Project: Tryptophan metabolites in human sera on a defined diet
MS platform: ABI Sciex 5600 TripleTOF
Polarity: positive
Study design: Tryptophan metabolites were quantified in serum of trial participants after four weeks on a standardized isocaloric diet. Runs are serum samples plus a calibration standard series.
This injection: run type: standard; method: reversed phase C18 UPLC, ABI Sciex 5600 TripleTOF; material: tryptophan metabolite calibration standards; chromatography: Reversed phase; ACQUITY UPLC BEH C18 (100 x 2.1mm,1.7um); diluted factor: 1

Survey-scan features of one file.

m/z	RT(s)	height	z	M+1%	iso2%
224.094	1109	4.6e1	-	-	-
359.360	1113	7.1e1	-	-	-
371.150	1116	2.1e2	-	-	-
193.144	1116	1.8e2	-	-	-
393.265	1116	1.7e2	-	-	-
373.320	1116	1.6e2	-	-	-
113.143	1116	1.6e2	-	-	-
141.005	1116	1.5e2	-	-	-
385.233	1116	1.4e2	-	-	-
268.134	1116	1.4e2	-	-	-
191.127	1116	1.3e2	-	-	-
129.065	1116	1.1e2	-	-	-
99.957	1116	9.4e1	-	-	-
229.227	1116	9.3e1	-	-	-
197.138	1116	9.1e1	-	-	-
211.119	1116	8.7e1	-	-	-
116.152	1116	8.2e1	-	-	-
409.273	1116	8.2e1	-	-	-
175.165	1116	8.1e1	-	-	-
109.093	1116	7.9e1	-	-	-
260.145	1116	7.1e1	-	-	-
107.095	1116	6.3e1	-	-	-
61.051	1116	4.2e1	-	-	-
226.208	1118	2.0e2	-	-	-
234.119	1118	1.6e2	-	-	-
311.189	1118	1.6e2	-	-	-
267.152	1118	1.5e2	-	-	-
201.097	1118	1.5e2	-	-	-
325.202	1118	1.4e2	-	-	-
145.969	1118	1.4e2	-	-	-
225.137	1118	1.4e2	-	-	-
178.179	1118	1.4e2	-	-	-
227.228	1118	1.1e2	-	-	-
193.180	1118	1.1e2	-	-	-
401.356	1118	1.1e2	-	-	-
138.991	1118	1.1e2	-	-	-
123.092	1118	1.1e2	-	-	-
141.975	1118	1.0e2	-	-	-
255.261	1118	1.0e2	-	-	-
178.142	1118	9.9e1	-	-	-
